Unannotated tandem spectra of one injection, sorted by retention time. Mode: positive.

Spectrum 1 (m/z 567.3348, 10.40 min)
**++++ (> 50 %)** 567.331
**+++ (15–50 %)** 565.281 / 533.257 / 535.309 / 435.252
**++ (4–15 %)** 461.233 / 565.365 / 534.255 / 536.309 / 421.238 / 170.080 / 460.228 / 524.301 / 523.303 / 433.237 / 436.261 / 507.277 / 160.087 / 190.124 / 494.268 / 159.117 / 281.147

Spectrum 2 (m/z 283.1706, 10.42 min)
**++++ (> 50 %)** 281.154 / 251.107 / 283.170
**+++ (15–50 %)** 121.064 / 265.121 / 227.106 / 267.137
**++ (4–15 %)** 159.079 / 225.084 / 239.107 / 252.104 / 266.131 / 100.075 / 109.101 / 252.142 / 122.071 / 221.219 / 155.078 / 196.093 / 247.233 / 236.287 / 240.106

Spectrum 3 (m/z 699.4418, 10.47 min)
**++++ (> 50 %)** 361.212
**+++ (15–50 %)** 362.215
**++ (4–15 %)** 284.171 / 363.210 / 340.237 / 282.153 / 283.168 / 357.262

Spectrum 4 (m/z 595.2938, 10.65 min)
**++++ (> 50 %)** 595.292
**+++ (15–50 %)** 549.249 / 550.250 / 476.221
**++ (4–15 %)** 147.117 / 449.234 / 185.132 / 219.139 / 552.264 / 567.296 / 524.285 / 420.226 / 539.259 / 568.294 / 119.085 / 521.248 / 478.230 / 477.222 / 195.122 / 493.277 / 478.280 / 552.297

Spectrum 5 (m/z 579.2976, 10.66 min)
**++++ (> 50 %)** 579.295
**+++ (15–50 %)** 533.253 / 577.284 / 535.248
**++ (4–15 %)** 577.372 / 534.261 / 548.244 / 449.236 / 549.255 / 561.294 / 461.234 / 551.319 / 562.479 / 460.225 / 446.211 / 536.268 / 577.524 / 263.113 / 522.252 / 477.221 / 547.329 / 551.278

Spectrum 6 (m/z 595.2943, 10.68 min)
**++++ (> 50 %)** 595.289
**++ (4–15 %)** 476.223 / 577.276 / 592.413 / 449.233 / 477.214 / 552.308 / 593.278 / 549.294 / 593.423 / 593.487 / 549.246 / 109.103 / 567.168 / 435.213 / 450.238 / 523.298 / 461.228 / 578.275 / 551.252 / 215.140 / 551.294

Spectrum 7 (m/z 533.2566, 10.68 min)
**++++ (> 50 %)** 533.253
**+++ (15–50 %)** 505.258 / 530.444
**++ (4–15 %)** 193.048 / 432.194 / 450.241 / 283.166 / 518.128 / 461.268 / 507.260 / 436.258 / 504.225 / 423.230 / 474.243 / 473.225 / 530.252 / 491.248 / 163.114 / 185.079 / 487.254 / 507.229 / 447.219

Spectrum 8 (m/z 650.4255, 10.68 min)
**++++ (> 50 %)** 650.421
**+++ (15–50 %)** 549.248 / 456.300 / 531.232 / 550.254 / 284.150 / 559.229 / 532.242 / 605.274 / 647.424 / 521.255
**++ (4–15 %)** 551.261 / 478.278 / 647.253 / 326.158 / 565.259 / 568.412 / 491.209 / 533.254 / 560.231 / 485.239 / 304.148

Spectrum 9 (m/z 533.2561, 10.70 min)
**++++ (> 50 %)** 533.252
**+++ (15–50 %)** 505.257
**++ (4–15 %)** 506.249 / 460.226 / 475.255 / 186.086 / 185.076 / 490.230 / 530.360 / 132.981 / 211.057 / 475.303 / 254.992 / 420.228 / 512.724 / 531.226 / 455.525 / 468.783 / 249.123 / 505.220 / 531.351 / 105.070

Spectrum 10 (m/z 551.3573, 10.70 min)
**++++ (> 50 %)** 549.340 / 551.353
**++ (4–15 %)** 381.220 / 185.081 / 549.480 / 534.534 / 437.210 / 177.110 / 549.417 / 548.377 / 549.259 / 533.293 / 161.098 / 179.067 / 225.075 / 439.229 / 462.230 / 270.134 / 173.125 / 453.362 / 167.068 / 189.089

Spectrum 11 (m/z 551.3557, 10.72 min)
**++++ (> 50 %)** 549.338 / 551.354
**++ (4–15 %)** 185.082 / 225.073 / 269.098 / 321.128 / 179.069 / 246.144 / 549.482 / 251.092 / 224.098 / 197.078 / 382.153 / 105.075 / 167.073 / 439.233 / 542.524 / 379.210 / 381.240 / 513.724 / 159.084 / 161.062

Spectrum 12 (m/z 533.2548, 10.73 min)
**++++ (> 50 %)** 531.235
**+++ (15–50 %)** 533.251 / 458.244
**++ (4–15 %)** 177.126 / 447.229 / 505.255 / 434.248 / 158.108 / 435.256 / 516.234 / 185.088 / 392.738 / 297.147 / 531.440 / 460.232 / 445.232 / 444.244 / 508.273 / 363.205 / 471.217 / 301.213 / 516.424

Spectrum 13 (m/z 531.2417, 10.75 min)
**++++ (> 50 %)** 531.239
**+++ (15–50 %)** 458.246 / 459.264 / 185.081
**++ (4–15 %)** 444.235 / 486.243 / 529.229 / 488.230 / 453.210 / 505.270 / 447.222 / 281.141 / 529.465 / 529.374 / 504.244 / 513.226
**+ (≤ 4 %)** 207.066 / 485.227 / 445.222 / 126.868 / 242.169 / 529.680

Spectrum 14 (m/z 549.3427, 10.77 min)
**++++ (> 50 %)** 549.339
**++ (4–15 %)** 161.060 / 207.064 / 225.077 / 489.317 / 185.081 / 179.070 / 377.193 / 133.062 / 163.078 / 269.101 / 378.207 / 151.077
**+ (≤ 4 %)** 180.075 / 439.230 / 437.211 / 189.059 / 490.321 / 281.136 / 491.333 / 223.090 / 205.091

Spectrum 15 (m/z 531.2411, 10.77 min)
**++++ (> 50 %)** 531.238
**+++ (15–50 %)** 458.246 / 185.081
**++ (4–15 %)** 459.246 / 529.222 / 179.074 / 529.456 / 357.230 / 225.073 / 487.240 / 528.465 / 441.210 / 444.230 / 349.820 / 456.222 / 105.068 / 457.204 / 528.367 / 432.224 / 431.223 / 226.083 / 529.365

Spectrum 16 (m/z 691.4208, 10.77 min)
**++++ (> 50 %)** 691.419
**++ (4–15 %)** 687.461 / 689.416 / 362.252 / 532.721 / 544.602 / 133.089 / 352.336 / 583.315 / 313.269 / 390.248 / 672.487 / 688.449 / 448.211 / 502.256 / 633.431
**+ (≤ 4 %)** 497.475

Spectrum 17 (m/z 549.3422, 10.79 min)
**++++ (> 50 %)** 549.339
**+++ (15–50 %)** 225.079
**++ (4–15 %)** 151.074 / 207.066 / 179.070 / 161.059 / 189.054 / 489.321 / 377.189 / 185.079 / 433.259 / 438.224 / 197.083 / 439.227
**+ (≤ 4 %)** 183.066 / 437.212 / 491.320 / 105.070 / 226.083 / 267.073 / 278.281 / 134.066

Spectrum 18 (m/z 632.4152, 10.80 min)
**++++ (> 50 %)** 251.092 / 632.417 / 205.085 / 233.079
**+++ (15–50 %)** 280.149 / 223.092 / 463.241 / 269.103 / 576.358 / 515.329 / 252.095 / 441.258 / 630.274 / 630.408 / 177.090 / 293.169 / 381.233 / 178.094 / 209.082 / 237.104 / 325.163 / 464.234

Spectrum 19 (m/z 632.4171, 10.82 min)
**++++ (> 50 %)** 251.091 / 632.416 / 233.082 / 205.088
**+++ (15–50 %)** 269.101 / 209.080 / 575.347 / 516.331 / 187.079 / 463.234 / 223.095 / 357.226 / 629.424 / 147.079 / 252.093 / 210.087 / 145.064 / 404.206 / 325.165 / 270.105 / 502.330 / 520.290

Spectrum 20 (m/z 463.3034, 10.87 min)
**++++ (> 50 %)** 463.303
**++ (4–15 %)** 225.073 / 139.042 / 351.175 / 360.324

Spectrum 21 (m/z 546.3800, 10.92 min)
**++++ (> 50 %)** 546.375
**+++ (15–50 %)** 544.365 / 225.074 / 245.100 / 167.070 / 489.316 / 378.202 / 434.245 / 185.078 / 189.053
**++ (4–15 %)** 337.225 / 207.062 / 261.110 / 183.064 / 355.220 / 151.076 / 161.057 / 125.100 / 437.209 / 179.071 / 356.233 / 340.256

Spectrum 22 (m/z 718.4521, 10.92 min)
**++++ (> 50 %)** 360.324
**+++ (15–50 %)** 361.329 / 718.447
**++ (4–15 %)** 716.447 / 362.332 / 181.092 / 540.511 / 105.068 / 598.408 / 659.423 / 335.167

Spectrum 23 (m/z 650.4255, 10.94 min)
**++++ (> 50 %)** 650.423 / 566.284 / 549.287 / 465.228 / 565.279 / 593.277 / 422.242 / 575.268 / 567.289 / 552.270
**+++ (15–50 %)** 503.241 / 521.293 / 550.295 / 421.246 / 522.294 / 635.283 / 551.260 / 408.225 / 466.237 / 594.280 / 548.269 / 344.173

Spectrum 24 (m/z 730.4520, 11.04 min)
**++++ (> 50 %)** 730.451
**+++ (15–50 %)** 300.164
**++ (4–15 %)** 260.163 / 306.164 / 200.163 / 346.169 / 184.069 / 318.166 / 728.472 / 430.384 / 269.184 / 166.068 / 180.031 / 505.361 / 390.247 / 94.070 / 389.250 / 179.069 / 205.047 / 670.436 / 328.166 / 408.321

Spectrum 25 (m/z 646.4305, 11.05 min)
**++++ (> 50 %)** 646.429 / 644.415
**+++ (15–50 %)** 223.096 / 390.249 / 234.146
**++ (4–15 %)** 320.149 / 474.285 / 584.393 / 148.120 / 292.159 / 472.268 / 205.092 / 256.127 / 284.114 / 302.138 / 389.193 / 283.118 / 586.401 / 362.153 / 263.143 / 237.120 / 321.147

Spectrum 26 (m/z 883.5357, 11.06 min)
**++++ (> 50 %)** 883.531
**+++ (15–50 %)** 609.271 / 608.267
**++ (4–15 %)** 591.259 / 549.241 / 610.273 / 283.171 / 339.230 / 879.661 / 104.988 / 165.090 / 531.230 / 548.243 / 711.312 / 880.575 / 224.103 / 184.078 / 413.242 / 301.176 / 505.218 / 537.387 / 415.180

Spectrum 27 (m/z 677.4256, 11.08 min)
**++++ (> 50 %)** 677.423
**+++ (15–50 %)** 505.279 / 674.463 / 617.404 / 675.465
**++ (4–15 %)** 279.088 / 565.294 / 487.284 / 297.095 / 675.376 / 547.287 / 136.061 / 566.310 / 618.400 / 632.947 / 216.108 / 362.150 / 223.084 / 264.126 / 506.279 / 635.281 / 562.336

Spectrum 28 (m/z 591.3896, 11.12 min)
**++++ (> 50 %)** 591.387
**+++ (15–50 %)** 479.264
**++ (4–15 %)** 480.266 / 520.284 / 434.249 / 367.143 / 589.381 / 478.238 / 588.229
**+ (≤ 4 %)** 145.060 / 222.117 / 279.081 / 339.225 / 565.291 / 589.438 / 491.240 / 586.353 / 461.258 / 588.411

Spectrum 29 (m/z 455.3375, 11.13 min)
**++++ (> 50 %)** 153.055
**+++ (15–50 %)** 171.065 / 283.189
**++ (4–15 %)** 284.190 / 154.059 / 172.070 / 429.387 / 430.359

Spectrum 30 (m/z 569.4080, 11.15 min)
**++++ (> 50 %)** 253.072 / 181.048
**+++ (15–50 %)** 309.132 / 207.065 / 163.074 / 327.143 / 235.059 / 271.080 / 254.072 / 223.098 / 179.069 / 161.059
**++ (4–15 %)** 567.370 / 181.083 / 135.078 / 200.131 / 566.376 / 151.072 / 283.115 / 109.062 / 164.079 / 209.080

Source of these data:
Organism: Cyanobacteria
Mass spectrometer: maXis
Preparation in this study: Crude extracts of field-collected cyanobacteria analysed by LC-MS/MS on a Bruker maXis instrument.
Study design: A crude extract library of field-collected marine cyanobacteria from Panama and the Red Sea, profiled by LC-MS/MS for natural product discovery. Each run is a different field collection, with no designed comparison between groups.
Method: maXis LC-MS/MS
Material: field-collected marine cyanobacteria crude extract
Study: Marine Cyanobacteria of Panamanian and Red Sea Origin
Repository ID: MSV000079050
